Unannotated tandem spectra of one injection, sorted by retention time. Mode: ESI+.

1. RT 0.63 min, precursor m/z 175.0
<pre>
47.2|0.192
66.7|0.171
101.0|0.204
101.7|0.245
103.7|0.237
107.0|0.118
116.0|0.224
116.9|0.135
120.9|0.053
122.6|0.257
122.9|0.388
125.5|0.200
130.7|0.265
130.8|0.184
134.0|0.208
134.4|0.073
135.0|0.192
139.0|0.583
140.0|0.163
140.2|0.057
145.5|0.155
150.5|0.139
157.0|1.000
157.0|0.049
158.0|0.167
159.0|0.180
164.0|0.253
174.9|0.090
175.0|0.918
</pre>

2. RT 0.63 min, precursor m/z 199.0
<pre>
47.7|0.201
50.7|0.184
58.8|0.230
72.5|0.195
79.7|0.230
116.6|0.241
116.9|0.322
121.0|0.586
123.0|0.241
134.9|0.396
139.0|0.604
140.0|0.201
140.8|0.132
141.0|0.419
141.6|0.218
144.0|0.247
153.0|0.316
157.0|0.546
158.0|0.466
159.0|0.368
159.3|0.098
162.9|0.230
165.6|0.138
169.0|0.184
175.0|1.000
175.5|0.092
176.0|0.195
177.0|0.672
181.0|0.218
189.0|0.190
</pre>

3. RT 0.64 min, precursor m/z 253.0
<pre>
52.3|0.111
60.3|0.111
88.2|0.103
110.1|0.103
129.8|0.128
139.0|0.159
140.9|0.103
141.9|0.126
155.9|0.106
162.7|0.151
164.0|0.134
168.9|0.179
171.0|0.151
180.9|0.249
180.9|0.174
182.9|0.103
185.9|0.149
193.9|0.118
195.8|0.121
198.9|0.607
199.9|0.149
200.9|0.179
202.9|0.108
208.4|0.146
208.9|0.164
212.9|0.249
213.9|0.126
216.9|0.474
217.0|0.121
218.9|0.111
221.9|0.113
224.9|0.131
235.0|1.000
237.0|0.212
248.9|0.171
253.0|0.257
</pre>

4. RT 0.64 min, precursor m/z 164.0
<pre>
50.3|0.254
72.7|0.398
89.0|0.322
107.0|0.415
112.0|0.331
115.7|0.365
116.0|0.085
116.9|0.517
117.1|0.093
120.9|0.424
121.0|0.271
123.0|0.254
125.0|0.441
126.6|0.127
134.0|0.365
134.1|0.220
134.3|0.178
134.9|0.305
134.9|0.619
136.9|0.534
138.9|0.271
141.9|0.585
143.0|1.000
143.5|0.602
144.0|0.331
144.2|0.246
146.0|0.534
146.6|0.119
153.0|0.356
164.0|0.415
</pre>

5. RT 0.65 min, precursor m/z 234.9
<pre>
65.4|0.226
78.5|0.240
110.2|0.249
111.0|0.226
121.0|0.271
126.7|0.240
130.4|0.281
134.0|0.249
139.0|0.249
155.0|0.235
156.4|0.226
157.0|0.281
157.9|0.262
157.9|0.244
159.1|0.195
160.9|0.231
164.0|0.231
164.5|0.208
168.9|0.262
169.0|0.195
169.0|0.199
169.9|0.195
173.9|0.321
180.9|0.588
181.9|0.353
182.9|0.366
183.9|0.217
185.1|0.244
186.9|0.208
197.0|0.226
198.9|0.959
208.9|0.565
214.4|0.195
216.9|0.375
233.0|0.222
235.0|1.000
</pre>

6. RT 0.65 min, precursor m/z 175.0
<pre>
45.0|0.287
46.1|0.323
53.6|0.335
57.8|0.281
66.4|0.268
70.8|0.342
73.2|0.110
80.1|0.329
86.1|0.219
89.0|0.232
95.6|0.323
98.0|0.323
107.0|0.372
120.9|0.250
121.0|0.293
123.0|0.415
125.0|0.293
125.0|0.165
127.9|0.421
130.0|0.232
134.9|0.244
136.9|0.250
139.0|1.000
140.0|0.116
140.8|0.244
141.0|0.585
152.9|0.232
156.9|0.189
157.0|0.909
157.4|0.238
158.0|0.232
159.0|0.262
159.1|0.171
159.4|0.165
167.0|0.348
175.0|0.433
</pre>

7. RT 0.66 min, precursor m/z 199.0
<pre>
53.6|0.293
70.4|0.193
71.1|0.307
72.9|0.333
80.4|0.313
82.0|0.313
102.0|0.220
108.9|0.287
111.0|0.347
111.2|0.173
112.9|0.180
116.9|0.207
120.9|0.287
121.0|0.540
121.9|0.267
123.4|0.273
127.3|0.227
134.9|0.353
136.0|0.247
139.0|1.000
139.9|0.340
141.0|0.367
143.5|0.373
152.9|0.207
157.0|0.513
159.0|0.780
159.1|0.207
160.0|0.260
168.9|0.233
169.9|0.300
175.0|0.993
175.0|0.680
176.0|0.287
177.0|0.740
177.5|0.320
181.0|0.247
</pre>

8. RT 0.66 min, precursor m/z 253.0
<pre>
71.2|0.122
79.4|0.094
92.2|0.128
92.2|0.124
116.4|0.126
140.9|0.112
152.0|0.085
157.0|0.138
158.0|0.080
158.9|0.087
160.5|0.092
167.9|0.085
174.5|0.110
180.9|0.103
182.9|0.089
184.9|0.135
185.9|0.083
186.9|0.101
187.0|0.085
193.7|0.119
198.9|0.108
198.9|0.603
199.0|0.124
201.4|0.135
201.9|0.115
201.9|0.099
204.9|0.117
208.9|0.101
212.9|0.083
216.9|0.365
217.9|0.092
217.9|0.101
218.9|0.158
230.0|0.135
235.0|1.000
236.9|0.085
</pre>

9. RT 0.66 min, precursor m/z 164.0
<pre>
54.5|0.312
87.1|0.191
91.0|0.221
98.0|0.286
98.5|0.080
99.0|0.327
107.0|0.211
109.4|0.181
116.0|0.925
116.9|0.312
120.9|0.246
125.0|0.502
127.9|0.156
134.0|1.000
134.2|0.085
134.9|0.412
135.0|0.095
135.7|0.085
135.8|0.075
139.0|0.256
143.0|0.533
145.1|0.156
152.9|0.065
155.2|0.322
157.0|0.221
158.9|0.085
164.0|0.191
</pre>

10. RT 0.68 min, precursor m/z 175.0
<pre>
49.2|0.294
53.1|0.198
55.5|0.274
87.3|0.203
90.9|0.289
96.3|0.228
96.4|0.239
111.1|0.335
116.0|0.315
116.9|0.117
120.9|0.167
121.0|0.254
121.9|0.228
123.0|0.401
125.0|0.310
127.2|0.234
134.0|0.223
134.9|0.208
135.0|0.274
135.9|0.208
139.0|0.650
141.1|0.198
143.0|0.213
143.4|0.122
144.0|0.305
154.5|0.254
155.0|0.234
157.0|0.756
159.0|0.472
159.1|0.086
175.0|1.000
</pre>

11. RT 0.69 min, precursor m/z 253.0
<pre>
50.6|0.119
83.5|0.148
98.9|0.134
121.0|0.240
125.7|0.155
130.9|0.104
136.9|0.136
154.4|0.104
155.9|0.146
156.5|0.121
167.9|0.114
168.5|0.129
175.9|0.151
177.9|0.112
180.9|0.165
181.9|0.107
183.9|0.221
186.9|0.148
198.9|1.000
200.9|0.112
202.9|0.107
203.0|0.112
208.9|0.129
210.9|0.107
216.9|0.138
216.9|0.270
217.9|0.107
221.9|0.141
230.9|0.109
232.6|0.119
234.9|0.823
235.9|0.209
236.9|0.204
253.0|0.299
253.0|0.308
253.0|0.134
</pre>

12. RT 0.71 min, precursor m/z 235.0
<pre>
57.0|0.180
66.8|0.184
75.8|0.242
90.0|0.217
106.1|0.225
107.0|0.238
112.4|0.197
125.0|0.197
133.9|0.197
134.0|0.283
139.9|0.225
142.7|0.205
152.9|0.197
160.9|0.184
164.9|0.381
166.4|0.221
175.0|0.234
178.9|0.254
179.9|0.205
180.9|0.447
182.9|0.188
183.9|0.279
184.9|0.246
195.1|0.184
198.9|1.000
200.9|0.201
201.9|0.205
202.9|0.221
203.9|0.266
208.9|0.184
211.9|0.234
216.9|0.545
218.9|0.242
219.0|0.197
233.0|0.254
235.0|0.406
</pre>

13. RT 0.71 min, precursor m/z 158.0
<pre>
50.4|0.087
89.0|0.335
98.0|0.277
99.0|0.272
107.0|1.000
107.5|0.324
109.3|0.318
112.0|0.376
116.0|0.636
116.5|0.318
116.7|0.104
116.9|0.272
117.0|0.289
117.0|0.301
117.1|0.104
125.0|0.324
126.0|0.878
133.9|0.335
134.0|0.659
134.5|0.277
134.9|0.729
135.0|0.231
136.9|0.191
137.1|0.069
139.0|0.301
140.1|0.295
143.0|0.867
143.5|0.266
146.8|0.220
147.0|0.358
148.7|0.266
153.0|0.324
</pre>

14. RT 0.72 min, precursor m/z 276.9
<pre>
85.0|0.363
101.8|0.758
116.9|0.341
122.1|0.450
134.9|0.428
152.9|1.000
154.7|0.670
162.9|0.286
167.9|0.583
176.9|0.396
179.5|0.583
180.9|0.319
181.0|0.517
183.9|0.583
186.0|0.341
190.4|0.593
194.9|0.275
198.9|0.890
200.9|0.461
203.9|0.549
206.9|0.769
212.9|0.308
216.9|0.615
218.0|0.494
218.9|0.406
223.1|0.461
230.9|0.505
231.1|0.264
235.0|0.967
238.9|0.341
239.9|0.439
242.9|0.648
248.9|0.396
253.0|0.406
266.9|0.417
277.3|0.363
</pre>

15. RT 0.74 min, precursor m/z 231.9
<pre>
52.5|0.396
88.9|0.462
91.6|0.349
98.0|0.425
115.0|0.368
121.0|0.396
125.9|0.490
132.9|0.340
143.9|0.340
146.0|0.292
158.2|0.519
168.9|1.000
174.4|0.566
178.9|0.340
178.9|0.377
180.9|0.340
185.9|0.283
186.9|0.387
191.3|0.330
196.8|0.198
198.9|0.490
199.0|0.255
212.9|0.368
216.9|0.812
219.7|0.094
</pre>

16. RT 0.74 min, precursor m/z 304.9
<pre>
93.5|0.561
98.0|0.396
98.5|0.231
116.9|0.472
194.8|0.593
198.9|0.439
199.9|0.505
203.9|0.450
206.9|0.670
208.4|0.593
209.9|0.396
213.9|0.439
217.5|0.505
227.9|0.428
230.9|0.450
231.4|0.450
234.8|0.088
235.9|0.472
237.9|0.472
245.9|0.385
245.9|0.593
245.9|0.363
246.5|0.121
246.9|0.308
247.9|0.450
248.9|0.341
251.9|0.615
253.9|0.308
254.9|0.517
255.9|0.220
263.9|1.000
263.9|0.483
264.7|0.143
281.9|0.517
300.9|0.352
</pre>

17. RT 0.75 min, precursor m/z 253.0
<pre>
52.2|0.162
53.1|0.159
53.4|0.134
70.3|0.134
99.0|0.140
106.3|0.153
112.0|0.128
117.3|0.181
128.2|0.125
133.9|0.150
136.9|0.178
139.0|0.122
146.6|0.122
150.9|0.181
165.9|0.128
167.9|0.187
168.9|0.122
171.8|0.146
172.7|0.125
176.9|0.125
180.9|0.255
183.9|0.246
184.7|0.122
186.9|0.128
195.9|0.125
196.9|0.150
198.9|1.000
199.9|0.146
208.9|0.174
216.9|0.580
217.9|0.125
218.9|0.187
234.9|0.779
235.9|0.215
236.9|0.209
253.0|0.365
</pre>

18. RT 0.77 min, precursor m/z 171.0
<pre>
45.3|0.280
52.8|0.432
85.8|0.271
89.5|0.542
97.9|0.508
98.0|0.313
99.0|0.483
101.0|0.441
106.8|0.144
109.2|0.449
116.9|0.466
118.9|0.356
125.0|0.542
125.0|0.636
134.9|1.000
143.0|0.500
152.9|0.458
153.9|0.365
157.0|0.313
171.0|0.313
</pre>

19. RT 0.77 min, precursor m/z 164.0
<pre>
56.2|0.617
98.0|1.000
107.0|0.883
116.0|0.479
118.9|0.404
125.0|0.862
134.0|0.830
134.5|0.564
134.9|0.372
135.5|0.479
136.9|0.394
143.0|0.479
146.0|0.426
149.1|0.372
155.0|0.532
164.0|0.468
</pre>

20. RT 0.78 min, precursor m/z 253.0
<pre>
61.0|0.106
65.3|0.106
89.1|0.127
101.8|0.110
121.0|0.104
124.2|0.104
126.8|0.119
132.0|0.121
167.9|0.119
173.4|0.106
176.9|0.110
180.9|0.385
181.6|0.100
182.9|0.213
185.9|0.123
186.0|0.106
192.4|0.127
193.0|0.110
196.9|0.108
198.9|0.608
200.9|0.223
208.4|0.106
208.9|0.248
212.9|0.102
216.7|0.127
216.9|1.000
217.9|0.156
218.9|0.173
220.4|0.127
234.9|0.798
235.9|0.169
237.0|0.175
239.9|0.171
240.4|0.106
248.9|0.108
252.9|0.296
</pre>

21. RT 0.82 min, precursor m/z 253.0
<pre>
56.0|0.108
80.2|0.106
118.0|0.110
120.4|0.113
123.1|0.122
134.0|0.106
134.9|0.101
138.1|0.101
140.2|0.136
157.0|0.115
165.4|0.161
166.3|0.136
168.9|0.101
172.4|0.110
177.9|0.143
180.9|0.182
182.4|0.152
183.9|0.101
185.9|0.149
186.6|0.117
190.4|0.108
191.9|0.129
194.9|0.140
198.9|0.556
199.9|0.103
200.1|0.138
200.9|0.101
203.9|0.117
208.4|0.106
208.9|0.175
209.6|0.115
216.9|0.391
218.0|0.101
234.9|1.000
236.9|0.207
253.0|0.244
</pre>

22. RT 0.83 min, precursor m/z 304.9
<pre>
71.9|0.345
90.3|0.400
116.7|0.373
156.9|0.245
172.9|0.318
176.9|0.482
185.9|0.236
186.9|0.354
188.1|0.255
194.9|0.291
198.9|0.455
209.9|0.509
210.9|0.300
215.0|0.282
220.9|0.227
227.0|0.255
227.9|0.446
228.9|0.455
230.9|0.336
232.9|0.336
235.4|0.327
237.9|0.318
238.1|0.273
238.1|0.318
238.4|0.409
244.9|0.391
245.9|1.000
247.9|0.182
248.9|0.182
252.9|0.245
255.9|0.364
260.9|0.400
263.9|0.618
266.8|0.291
281.9|0.255
283.9|0.109
</pre>

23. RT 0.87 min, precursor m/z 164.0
<pre>
89.0|0.592
91.8|0.184
98.0|0.776
107.0|0.480
108.0|0.352
115.9|0.408
116.0|0.400
116.5|0.512
116.9|0.432
117.0|0.432
119.0|0.120
120.9|0.336
121.9|0.224
125.0|0.392
125.5|0.448
127.9|0.552
134.0|1.000
134.9|0.312
135.5|0.376
139.0|0.256
143.5|0.520
147.6|0.144
148.0|0.344
149.0|0.376
157.0|0.104
</pre>

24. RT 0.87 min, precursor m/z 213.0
<pre>
89.5|0.406
93.4|0.319
97.8|0.337
98.0|0.650
101.0|0.269
105.1|0.300
107.0|0.381
107.0|0.213
107.5|0.656
116.0|0.288
120.9|0.262
122.0|0.219
124.9|0.225
125.0|0.825
125.1|0.075
127.0|0.269
134.0|1.000
134.9|0.344
136.9|0.288
137.0|0.238
138.9|0.231
143.0|0.312
144.0|0.344
145.0|0.219
152.9|0.269
155.0|0.281
156.9|0.331
157.0|0.281
165.0|0.137
165.5|0.294
168.9|0.225
175.0|0.275
178.9|0.244
179.0|0.375
189.0|0.213
192.6|0.094
</pre>

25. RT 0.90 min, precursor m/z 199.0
<pre>
55.5|0.198
66.0|0.149
68.7|0.189
90.0|0.185
116.0|0.230
116.9|0.212
119.2|0.275
121.0|0.662
124.9|0.171
125.2|0.261
134.9|0.221
135.9|0.117
136.9|0.212
139.0|0.721
139.9|0.216
141.0|0.225
142.0|0.194
143.0|0.189
144.9|0.198
147.1|0.207
150.9|0.225
157.0|1.000
158.0|0.189
158.0|0.144
158.2|0.189
159.0|0.234
159.0|0.288
169.0|0.149
171.0|0.203
175.0|0.545
175.0|0.234
176.0|0.180
177.0|0.311
192.9|0.153
193.0|0.131
194.9|0.144
</pre>

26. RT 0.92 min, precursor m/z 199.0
<pre>
53.5|0.236
55.8|0.209
66.5|0.280
71.2|0.242
78.2|0.242
79.9|0.192
82.1|0.209
97.2|0.220
111.5|0.187
115.6|0.198
116.9|0.242
121.0|0.406
121.0|0.220
122.9|0.242
123.1|0.247
134.9|0.236
139.0|0.583
139.9|0.247
140.9|0.258
141.0|0.907
153.0|0.181
157.0|1.000
159.0|0.220
162.9|0.247
163.0|0.203
173.0|0.280
175.0|0.758
176.0|0.472
176.0|0.242
177.0|0.648
182.9|0.341
186.9|0.220
189.0|0.187
193.0|0.170
195.0|0.214
196.9|0.181
</pre>

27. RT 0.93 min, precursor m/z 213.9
<pre>
82.1|0.383
89.0|0.391
98.0|0.530
100.5|0.348
107.0|0.748
116.0|0.530
116.9|0.287
117.0|0.365
121.0|0.496
125.0|0.487
133.9|0.539
134.0|0.896
134.5|0.504
134.9|0.409
143.0|0.878
143.5|0.530
146.0|0.400
147.0|0.278
151.0|0.296
154.9|0.435
156.0|0.443
157.0|1.000
158.0|0.356
160.9|0.252
167.0|0.261
168.9|0.304
169.0|0.383
171.0|0.287
173.0|0.296
173.4|0.261
175.0|0.313
178.9|0.356
183.9|0.417
194.9|0.339
195.9|0.469
198.0|0.322
</pre>

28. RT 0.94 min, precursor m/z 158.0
<pre>
56.6|0.525
61.1|0.465
79.6|0.374
89.0|0.333
98.0|0.515
98.5|0.384
107.0|0.434
112.0|0.151
116.0|0.657
116.1|0.404
116.9|0.455
117.9|0.323
125.0|0.525
126.0|0.495
134.0|1.000
134.9|0.849
135.0|0.323
136.9|0.636
138.9|0.323
141.0|0.354
143.0|0.525
149.2|0.354
149.9|0.515
158.0|0.465
</pre>

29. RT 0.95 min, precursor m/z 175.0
<pre>
45.1|0.124
51.2|0.119
53.8|0.090
88.3|0.161
89.0|0.174
92.1|0.137
98.0|0.145
102.0|0.150
107.0|0.040
107.6|0.111
109.3|0.058
111.1|0.113
115.3|0.127
116.0|0.116
116.9|0.071
117.0|0.127
118.9|0.108
121.0|0.301
122.0|0.092
125.0|0.087
127.7|0.116
134.0|0.140
135.0|0.148
135.3|0.090
139.0|0.441
140.9|0.116
142.0|0.095
151.0|0.090
157.0|1.000
157.6|0.045
158.0|0.224
159.0|0.063
159.0|0.058
173.0|0.087
175.0|0.438
</pre>

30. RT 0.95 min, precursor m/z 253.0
<pre>
68.0|0.193
69.4|0.141
110.5|0.155
117.3|0.152
128.5|0.203
133.9|0.145
134.9|0.141
150.9|0.214
156.9|0.166
157.0|0.148
163.9|0.183
165.9|0.141
172.9|0.179
175.0|0.152
175.9|0.141
176.6|0.162
177.5|0.169
180.9|0.314
182.9|0.145
183.1|0.172
183.9|0.190
191.9|0.162
198.9|0.162
198.9|0.707
213.0|0.141
213.9|0.179
216.9|0.776
217.2|0.148
217.9|0.214
230.9|0.152
234.9|1.000
236.0|0.166
236.9|0.314
237.7|0.141
239.9|0.200
253.0|0.424
</pre>

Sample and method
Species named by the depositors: Actinomyces
MS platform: maXis
Study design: Fractions of extracts from 39 marine-derived actinomycete bacterial strains were analysed by LC-MS for natural product discovery. Solvent blanks are interspersed between samples. No experimental comparison is designed.
Dataset: ICBG Stuffs Upload
